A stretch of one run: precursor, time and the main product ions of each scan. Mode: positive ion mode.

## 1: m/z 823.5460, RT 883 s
<peaks>
117.088	45
158.093	64
259.157	45
263.086	50
417.219	43
545.484	102
693.546	50
739.240	57
779.203	43
783.916	43
823.535	999
</peaks>

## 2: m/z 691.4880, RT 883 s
<peaks>
169.043	662
179.037	298
184.066	285
207.058	311
233.185	363
258.196	402
363.838	363
407.252	558
445.204	350
464.299	311
467.809	999
480.134	285
498.326	428
524.492	285
546.456	272
583.380	590
625.726	337
647.275	324
</peaks>

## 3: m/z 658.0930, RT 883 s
<peaks>
231.064	295
282.187	703
354.221	323
361.957	295
366.723	253
374.309	999
383.345	957
419.259	253
425.271	253
438.282	253
459.278	647
460.285	253
474.480	253
599.916	577
648.800	253
652.664	295
</peaks>

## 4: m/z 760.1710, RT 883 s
<peaks>
235.126	46
266.191	69
281.056	36
311.323	30
341.020	30
355.067	138
355.077	51
371.091	45
371.122	38
496.353	81
503.126	34
531.995	32
532.382	51
621.951	32
678.982	51
705.178	38
714.507	34
760.169	999
</peaks>

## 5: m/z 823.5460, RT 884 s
<peaks>
117.087	39
285.114	43
332.715	52
369.379	100
427.423	78
565.484	43
569.684	39
601.536	43
625.506	39
665.443	39
706.160	126
730.964	48
740.098	50
780.897	115
807.348	50
812.164	50
814.736	50
823.547	999
</peaks>

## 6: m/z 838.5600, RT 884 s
<peaks>
214.128	66
259.091	62
364.277	159
559.522	139
597.904	114
599.915	132
602.340	69
638.472	73
656.434	111
690.460	97
753.482	83
761.188	66
779.550	83
797.097	125
809.885	66
833.539	83
838.553	999
</peaks>

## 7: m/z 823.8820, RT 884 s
<peaks>
127.150	105
130.096	66
241.222	72
267.207	55
313.254	88
319.692	66
431.293	52
602.875	50
644.397	86
654.402	52
711.818	69
740.548	69
778.441	50
808.601	80
813.568	97
823.878	999
</peaks>

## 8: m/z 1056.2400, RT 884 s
<peaks>
214.132	28
283.276	22
356.077	28
357.090	38
596.833	39
687.519	21
688.181	28
903.114	21
971.890	24
996.699	49
1010.217	24
1017.747	25
1056.225	999
</peaks>

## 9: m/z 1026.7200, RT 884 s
<peaks>
141.160	368
239.266	438
281.121	999
341.282	315
639.234	473
682.094	333
745.505	596
795.891	315
859.308	421
872.284	333
901.967	333
969.686	315
985.168	455
</peaks>

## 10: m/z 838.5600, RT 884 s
<peaks>
218.055	54
255.184	57
292.156	81
399.981	212
453.256	93
481.887	87
610.415	113
696.571	63
710.480	75
712.973	60
713.510	75
757.005	60
787.815	60
814.626	164
820.585	60
822.614	87
830.507	75
838.566	999
</peaks>

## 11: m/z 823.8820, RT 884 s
<peaks>
71.089	30
203.184	27
217.186	32
221.139	39
223.073	30
269.251	27
283.144	50
335.170	56
370.378	27
609.403	27
620.878	30
723.916	50
745.406	47
757.867	29
774.237	50
787.583	50
819.690	35
823.885	999
</peaks>

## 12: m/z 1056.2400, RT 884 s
<peaks>
281.051	21
610.315	26
658.096	19
760.834	29
838.074	20
904.228	25
967.458	19
974.967	20
990.847	19
1056.224	999
</peaks>

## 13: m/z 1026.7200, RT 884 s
<peaks>
110.054	30
141.166	65
586.896	37
640.865	38
641.416	40
646.544	32
653.914	45
681.370	112
713.536	42
730.961	32
811.518	30
832.793	32
892.207	40
916.497	63
918.744	38
944.344	45
1021.453	52
1026.709	999
</peaks>

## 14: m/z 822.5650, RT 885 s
<peaks>
169.025	163
218.153	170
233.174	148
307.087	141
325.315	215
369.378	163
431.299	207
485.308	163
485.460	229
585.316	178
647.505	148
712.492	244
739.830	303
741.001	252
782.970	192
786.237	244
801.017	237
822.561	999
</peaks>

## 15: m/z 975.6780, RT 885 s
<peaks>
115.076	581
157.116	999
531.451	488
536.025	465
580.163	465
597.191	557
598.960	418
702.556	581
715.828	488
723.166	557
743.488	465
797.005	836
867.919	488
930.639	674
938.612	697
</peaks>

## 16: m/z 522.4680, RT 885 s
<peaks>
100.112	46
110.058	46
111.035	40
111.048	178
128.062	52
128.070	202
133.089	60
182.149	48
208.036	40
210.049	90
210.149	999
211.152	62
275.155	42
317.390	50
323.196	82
403.122	84
481.549	66
496.254	56
</peaks>

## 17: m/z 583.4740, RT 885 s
<peaks>
89.062	169
205.048	123
281.306	174
282.308	999
299.309	446
317.689	143
371.220	108
408.271	113
437.026	174
498.320	108
511.170	143
537.557	128
538.532	143
539.550	435
543.537	108
543.551	241
555.351	108
583.474	808
</peaks>

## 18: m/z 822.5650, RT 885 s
<peaks>
111.119	754
138.119	697
157.125	377
311.344	415
369.376	659
409.817	509
427.443	999
476.980	452
505.314	415
654.380	433
667.416	471
673.106	471
722.486	584
737.510	942
749.722	791
785.491	452
788.525	452
805.678	641
</peaks>

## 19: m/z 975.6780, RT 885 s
<peaks>
237.033	767
321.220	785
567.882	428
653.463	428
670.320	500
684.418	785
716.589	589
720.248	357
736.148	339
754.537	357
801.196	589
842.547	357
855.791	500
891.766	357
894.992	999
895.508	339
951.846	838
958.187	339
</peaks>

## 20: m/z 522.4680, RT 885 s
<peaks>
101.059	50
109.104	65
128.071	319
182.150	98
182.160	135
183.159	50
207.217	73
210.148	999
211.156	123
249.217	45
266.158	50
282.055	53
417.209	105
437.230	73
478.309	50
</peaks>

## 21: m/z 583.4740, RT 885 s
<peaks>
133.091	999
177.124	220
227.169	212
255.114	203
281.299	500
282.285	652
282.309	728
283.278	381
283.309	345
299.306	313
371.230	516
455.223	305
503.250	220
538.528	491
538.564	872
543.547	736
544.478	610
565.300	339
</peaks>

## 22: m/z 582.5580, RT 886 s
<peaks>
124.087	162
217.121	309
281.290	161
281.298	253
282.278	667
283.274	142
283.290	167
299.306	591
299.321	682
300.306	288
369.090	172
378.199	152
384.726	157
472.272	202
501.946	288
537.530	460
537.544	999
538.534	486
</peaks>

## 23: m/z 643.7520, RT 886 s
<peaks>
89.059	186
177.123	362
229.075	204
265.158	241
396.766	278
419.222	213
459.278	232
475.135	223
523.503	371
536.990	186
548.477	250
556.460	195
559.409	250
559.501	392
559.517	999
597.502	241
615.756	260
631.571	278
</peaks>

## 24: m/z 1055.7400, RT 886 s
<peaks>
124.089	309
230.949	338
368.240	294
501.057	294
641.636	441
759.696	485
847.539	294
872.584	265
894.962	999
938.063	265
1015.072	265
</peaks>

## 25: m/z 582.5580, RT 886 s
<peaks>
254.241	76
255.226	71
255.259	89
281.050	71
281.213	86
281.296	999
281.315	232
282.301	107
299.306	497
299.320	169
309.329	285
310.317	65
327.341	107
369.140	65
537.530	329
537.549	275
537.707	76
538.526	105
</peaks>

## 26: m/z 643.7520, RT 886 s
<peaks>
137.098	999
215.129	206
291.165	196
309.186	422
365.139	206
374.241	319
386.211	247
413.976	371
414.969	237
422.109	237
555.812	422
559.515	618
578.193	185
585.370	196
</peaks>

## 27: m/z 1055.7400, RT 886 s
<peaks>
362.405	999
501.478	291
502.074	250
559.510	278
656.913	250
682.032	388
777.110	555
823.881	472
860.637	264
904.148	250
977.667	250
1036.649	264
1044.586	569
</peaks>

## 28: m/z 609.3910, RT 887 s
<peaks>
177.127	999
334.052	970
</peaks>

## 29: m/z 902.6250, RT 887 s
<peaks>
695.763	6
715.559	8
771.284	8
843.005	7
902.624	999
</peaks>

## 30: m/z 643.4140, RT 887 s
<peaks>
134.954	458
218.204	520
317.210	541
318.213	770
328.234	396
365.126	375
405.921	999
415.254	416
418.968	375
429.277	396
478.301	583
493.751	500
495.492	437
539.005	500
542.272	458
585.387	707
607.416	416
640.189	500
</peaks>

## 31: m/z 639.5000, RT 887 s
<peaks>
91.058	814
105.072	333
117.089	444
196.139	999
205.089	389
311.284	537
410.250	333
445.950	648
537.334	407
554.084	352
592.412	333
594.598	352
599.276	463
601.528	389
622.550	481
</peaks>

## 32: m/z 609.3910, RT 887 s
<peaks>
310.311	820
411.798	492
460.281	492
572.043	999
598.097	462
604.599	507
</peaks>

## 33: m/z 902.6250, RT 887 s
<peaks>
759.631	11
844.032	12
902.621	999
</peaks>

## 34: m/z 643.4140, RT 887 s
<peaks>
117.091	269
133.083	231
177.110	307
221.144	461
323.178	307
345.239	231
389.250	231
409.782	295
431.116	269
507.360	231
531.230	231
559.498	307
560.941	307
604.169	999
621.055	372
624.807	295
633.217	269
</peaks>

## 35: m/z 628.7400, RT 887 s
<peaks>
252.166	612
283.178	580
301.084	902
415.248	612
415.272	999
438.800	870
543.227	580
592.578	580
617.782	644
618.899	741
</peaks>

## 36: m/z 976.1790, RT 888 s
<peaks>
286.061	21
387.224	22
403.268	31
460.433	22
531.262	25
596.138	23
770.850	25
840.565	29
906.585	29
926.430	23
936.903	28
976.168	999
</peaks>

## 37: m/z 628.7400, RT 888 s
<peaks>
89.058	373
107.970	999
133.084	373
177.114	358
282.276	268
310.309	268
363.105	343
415.241	358
473.486	432
494.810	313
521.177	373
584.464	328
588.299	298
610.584	313
611.592	582
618.422	373
</peaks>

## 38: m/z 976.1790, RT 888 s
<peaks>
369.128	122
369.222	51
489.682	56
559.516	51
607.099	46
688.244	114
754.717	51
793.549	51
802.867	51
812.536	48
867.563	68
897.917	76
930.606	53
936.568	61
959.245	51
959.616	51
976.174	999
</peaks>

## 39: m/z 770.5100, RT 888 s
<peaks>
175.133	500
203.026	473
372.317	500
418.079	867
433.290	657
438.246	526
487.982	999
510.298	973
512.372	552
634.413	578
643.415	683
663.472	500
670.456	789
682.147	710
699.464	657
699.985	526
709.477	526
731.047	526
</peaks>

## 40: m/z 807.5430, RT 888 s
<peaks>
115.111	90
170.120	78
203.029	82
373.218	127
449.141	82
519.628	98
530.451	82
534.438	94
607.431	82
627.906	74
664.567	74
695.446	74
699.897	102
737.543	283
744.540	98
781.173	98
807.540	999
</peaks>

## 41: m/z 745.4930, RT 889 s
<peaks>
195.002	93
246.149	56
276.238	66
380.766	61
434.748	58
477.769	44
583.887	93
621.245	58
655.329	46
661.478	58
665.530	54
670.555	63
682.599	49
687.036	49
703.888	61
723.459	158
729.723	46
745.490	999
</peaks>

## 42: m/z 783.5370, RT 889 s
<peaks>
81.061	388
100.107	388
107.965	371
127.148	406
129.090	777
151.085	353
283.261	353
443.081	371
461.794	582
507.431	424
534.330	724
548.355	388
555.333	353
594.584	459
673.431	371
686.263	371
760.847	953
783.529	999
</peaks>

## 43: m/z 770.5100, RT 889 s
<peaks>
103.073	35
183.168	35
229.142	26
447.459	30
496.877	30
497.382	63
542.367	50
580.603	40
630.904	26
641.250	39
641.596	33
664.621	32
681.201	40
682.455	35
736.483	26
742.532	32
770.510	999
</peaks>

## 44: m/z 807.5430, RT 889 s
<peaks>
157.100	232
333.338	242
356.229	313
504.817	252
525.325	252
644.459	474
651.430	706
651.454	232
656.437	242
664.462	838
677.893	242
712.495	999
739.531	232
746.974	333
750.362	333
752.911	313
775.615	343
785.206	252
</peaks>

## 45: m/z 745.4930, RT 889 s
<peaks>
194.998	617
195.006	529
282.330	911
390.776	646
395.369	735
437.124	529
547.328	646
638.905	941
644.501	999
658.430	764
718.143	735
</peaks>

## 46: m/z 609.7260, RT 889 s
<peaks>
97.101	969
157.102	545
250.877	908
281.044	727
301.036	636
314.745	727
356.071	999
362.817	606
448.300	575
476.149	545
488.487	757
554.192	666
567.486	999
568.468	788
569.381	545
569.460	575
598.307	636
606.557	878
</peaks>

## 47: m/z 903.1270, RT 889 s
<peaks>
101.063	7
181.041	6
274.197	17
344.187	7
355.036	6
428.853	7
473.211	11
479.404	7
502.308	7
707.712	8
712.481	6
730.452	8
747.312	7
780.914	8
857.723	7
876.596	8
899.882	11
903.121	999
</peaks>

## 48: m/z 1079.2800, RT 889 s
<peaks>
161.018	374
373.081	312
434.084	312
448.125	390
716.899	312
724.866	343
729.391	297
731.044	531
760.823	281
776.900	343
786.128	281
829.438	437
850.968	328
852.893	297
898.842	999
903.159	500
964.663	390
1071.297	406
</peaks>

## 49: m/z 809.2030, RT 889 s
<peaks>
271.086	45
278.097	21
387.149	19
420.280	22
521.674	20
556.917	30
585.299	21
604.834	20
620.376	19
655.928	28
728.956	32
752.621	66
762.577	30
763.281	25
764.468	22
781.503	37
796.037	23
809.206	999
</peaks>

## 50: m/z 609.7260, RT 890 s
<peaks>
112.117	511
149.061	999
275.086	441
295.131	418
311.300	767
342.716	488
352.047	534
416.272	883
471.265	441
492.976	488
517.253	534
520.681	465
539.817	465
549.362	697
566.273	627
569.390	465
</peaks>

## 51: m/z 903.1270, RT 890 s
<peaks>
117.092	7
289.203	7
312.258	9
325.109	12
428.269	6
609.733	6
618.824	25
631.534	29
656.971	10
679.203	7
683.473	7
696.467	8
714.088	6
724.956	7
822.982	9
860.541	7
888.882	8
903.123	999
</peaks>

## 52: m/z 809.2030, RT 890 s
<peaks>
179.081	76
409.101	103
471.335	70
494.430	66
531.057	76
533.784	80
537.949	63
548.026	60
550.893	66
573.765	63
617.135	83
625.896	83
763.153	126
763.414	103
775.656	86
793.022	90
795.894	93
809.197	999
</peaks>

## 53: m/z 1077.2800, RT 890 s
<peaks>
372.118	18
373.098	17
374.095	16
374.115	34
429.082	14
445.122	15
476.825	41
520.217	14
522.143	17
596.141	15
645.383	14
692.127	14
692.984	22
771.527	14
857.918	21
1031.976	33
1036.952	15
1077.271	999
</peaks>

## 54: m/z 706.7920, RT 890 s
<peaks>
173.117	717
176.130	456
194.116	478
203.146	565
319.229	587
367.210	413
381.724	413
429.290	413
466.300	456
548.597	413
556.963	456
560.476	521
563.379	500
564.394	413
575.339	543
615.402	434
663.462	999
684.773	434
</peaks>

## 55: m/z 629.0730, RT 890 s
<peaks>
84.090	374
89.061	277
198.994	250
239.065	250
380.259	999
407.221	361
419.134	264
476.097	402
605.815	388
609.407	402
609.745	472
610.577	291
612.585	361
623.819	277
</peaks>

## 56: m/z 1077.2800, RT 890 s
<peaks>
79.927	999
281.060	718
283.037	655
355.079	874
371.109	968
433.093	781
434.090	750
447.122	625
516.804	625
581.121	625
638.336	625
756.182	655
791.600	625
799.478	718
815.854	655
950.605	750
987.443	811
1037.970	750
</peaks>

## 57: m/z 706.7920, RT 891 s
<peaks>
145.105	14
175.136	13
185.112	12
239.162	22
497.322	19
498.039	12
553.850	18
560.496	15
565.188	44
568.001	21
607.399	23
608.766	23
657.153	13
660.043	32
663.475	23
664.469	25
703.397	18
706.802	999
</peaks>

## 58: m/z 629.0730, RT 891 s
<peaks>
133.087	194
232.074	675
242.869	185
254.079	166
351.039	241
415.255	166
417.160	250
425.179	268
501.316	166
543.167	213
549.828	999
583.861	166
</peaks>

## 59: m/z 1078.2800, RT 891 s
<peaks>
432.045	628
442.870	599
445.111	514
505.319	514
605.678	514
610.098	571
614.440	799
719.335	571
803.396	571
811.686	685
919.253	714
970.766	514
1030.334	714
1070.979	999
</peaks>

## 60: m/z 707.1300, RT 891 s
<peaks>
98.065	18
115.090	19
131.081	20
215.146	25
263.216	18
271.057	21
283.197	29
292.214	22
398.048	22
438.338	20
539.248	32
539.376	35
564.236	22
663.471	87
675.488	30
678.392	61
694.944	20
707.140	999
</peaks>

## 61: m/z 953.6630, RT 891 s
<peaks>
355.068	24
417.163	30
500.166	49
505.325	22
676.113	27
683.071	24
711.481	88
712.150	34
735.502	26
735.872	76
736.814	26
855.969	26
873.020	46
890.685	41
904.635	30
938.759	37
951.720	38
953.652	999
</peaks>

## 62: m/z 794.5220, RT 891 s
<peaks>
125.092	67
483.454	34
554.135	34
564.380	36
609.754	46
635.660	36
663.084	59
663.443	34
727.501	34
774.811	63
779.627	44
780.301	36
781.069	46
794.524	999
</peaks>

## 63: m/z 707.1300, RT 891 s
<peaks>
147.110	25
207.030	24
212.968	35
223.133	22
272.179	16
493.170	21
551.313	30
587.341	16
587.403	17
615.399	18
625.867	20
661.442	22
663.461	84
666.545	21
667.529	18
675.849	17
705.392	23
707.139	999
</peaks>

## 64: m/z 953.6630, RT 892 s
<peaks>
185.851	18
484.145	24
536.876	17
569.383	18
628.761	24
679.184	28
702.845	17
730.820	17
762.357	23
774.629	16
805.507	24
812.788	25
824.538	30
838.560	17
839.822	19
903.134	31
935.547	20
953.653	999
</peaks>

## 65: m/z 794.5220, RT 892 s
<peaks>
115.072	29
217.121	30
313.092	43
350.035	27
432.091	23
509.327	30
576.367	26
613.326	53
627.411	38
636.335	39
666.534	27
682.324	27
720.255	27
754.958	25
755.242	50
770.036	25
787.488	44
794.525	999
</peaks>

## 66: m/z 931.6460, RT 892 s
<peaks>
467.307	15
482.186	14
487.765	14
613.986	13
623.440	19
633.325	14
652.819	22
671.091	17
692.963	51
707.136	21
760.496	14
811.233	36
814.048	14
815.600	14
840.586	16
890.431	47
890.971	15
931.644	999
</peaks>

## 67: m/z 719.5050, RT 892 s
<peaks>
139.108	339
211.099	339
403.748	403
447.299	709
461.292	322
467.303	371
488.331	403
533.365	999
577.383	435
579.374	790
621.396	403
635.907	371
636.929	435
692.776	403
700.459	339
702.708	339
707.673	419
719.511	963
</peaks>

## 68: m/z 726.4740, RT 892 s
<peaks>
133.087	44
142.951	53
173.156	55
223.130	66
319.155	44
385.294	40
447.309	49
539.362	40
577.775	60
641.433	73
685.414	106
685.445	49
686.440	197
703.120	46
707.480	49
708.656	44
722.777	64
726.485	999
</peaks>

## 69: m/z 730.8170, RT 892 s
<peaks>
99.077	51
205.072	51
306.914	46
420.844	79
426.454	58
491.770	51
622.422	46
630.471	53
636.569	51
677.646	84
711.467	48
711.825	68
725.665	68
730.816	999
</peaks>

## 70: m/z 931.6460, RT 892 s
<peaks>
267.085	12
427.411	11
574.190	17
601.639	12
682.724	18
729.388	24
731.620	19
743.219	18
745.627	12
786.826	17
809.938	15
812.227	12
812.492	25
883.308	12
887.578	28
903.118	11
924.471	20
931.645	999
</peaks>

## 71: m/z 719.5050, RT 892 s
<peaks>
100.114	414
214.964	660
225.120	452
229.138	377
292.224	565
301.077	905
332.207	528
441.292	961
483.068	414
587.130	490
612.919	471
613.729	471
635.475	528
661.505	546
685.411	433
693.786	622
714.109	584
719.510	999
</peaks>

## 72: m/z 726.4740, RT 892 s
<peaks>
100.117	555
101.094	194
131.086	203
173.137	185
174.996	166
409.205	231
418.151	176
557.378	305
558.598	222
559.348	388
563.363	185
664.348	277
676.864	166
683.273	231
685.446	999
686.451	601
687.471	222
688.947	166
</peaks>

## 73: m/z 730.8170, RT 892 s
<peaks>
159.136	999
333.209	696
352.992	545
412.208	757
500.093	878
592.458	636
631.180	575
633.885	606
675.462	726
679.461	696
695.623	606
711.494	636
711.803	606
728.881	545
</peaks>

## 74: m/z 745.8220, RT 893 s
<peaks>
157.131	363
191.181	272
195.007	288
418.417	363
441.722	272
507.359	484
552.499	272
552.866	439
646.527	469
661.523	303
686.475	999
701.414	318
704.943	333
716.454	802
724.734	303
727.373	469
</peaks>

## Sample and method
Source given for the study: cover crops
Preparation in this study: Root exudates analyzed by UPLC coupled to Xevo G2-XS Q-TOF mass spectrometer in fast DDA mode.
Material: root exudate
Data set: CoverCrop RootExudates LCMS/MS DDA
